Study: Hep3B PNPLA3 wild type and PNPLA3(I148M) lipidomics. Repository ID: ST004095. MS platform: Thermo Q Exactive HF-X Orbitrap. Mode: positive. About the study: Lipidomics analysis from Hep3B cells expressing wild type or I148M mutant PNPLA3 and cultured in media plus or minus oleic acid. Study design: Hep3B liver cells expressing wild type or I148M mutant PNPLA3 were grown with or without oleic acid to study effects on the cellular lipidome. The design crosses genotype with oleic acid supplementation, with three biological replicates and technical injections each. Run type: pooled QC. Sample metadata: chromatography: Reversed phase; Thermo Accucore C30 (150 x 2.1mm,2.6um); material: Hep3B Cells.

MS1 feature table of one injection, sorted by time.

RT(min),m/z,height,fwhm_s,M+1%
1.00,259.0939,6.0e5,7,-
1.00,264.1803,5.8e5,8,-
1.00,232.1906,5.7e5,8,-
1.02,259.1227,7.1e5,8,-
1.02,273.0906,6.9e5,7,22
1.04,322.1857,6.3e6,8,18
1.04,252.2167,1.4e6,8,-
1.04,306.2900,5.8e5,11,-
1.04,296.2429,5.5e5,9,-
1.05,239.1276,1.8e6,7,19
1.05,227.1639,5.8e5,9,-
1.07,228.1956,4.6e6,8,14
1.08,357.9557,1.8e6,7,15
1.08,317.1357,1.1e6,9,18
1.08,284.1854,9.2e5,7,-
1.08,675.3132,9.0e5,3,48
1.08,310.2352,7.4e5,10,-
1.08,273.2534,5.5e5,7,-
1.08,365.3157,5.5e5,10,-
1.11,318.1907,1.5e6,9,17
1.11,340.2111,5.7e5,7,-
1.13,281.1380,4.3e6,10,18
1.13,299.1825,2.4e6,8,15
1.13,446.2531,2.1e6,9,29
1.13,338.2531,2.0e6,9,15
1.13,544.3626,1.5e6,9,37
1.13,294.2272,1.5e6,8,9
1.13,343.2087,8.2e5,10,19
1.13,321.2268,7.1e5,7,-
1.13,846.4411,7.0e5,7,50
1.13,277.2005,6.2e5,8,-
1.13,295.1172,6.0e5,8,-
1.13,277.1428,5.5e5,6,-
1.14,488.2638,6.4e6,9,31
1.14,474.2844,4.3e6,9,28
1.14,488.2995,2.9e6,9,34
1.14,514.3159,2.0e6,8,26
1.14,322.2584,8.1e5,8,-
1.14,260.2218,6.1e5,7,-
1.14,867.3707,5.5e5,8,55
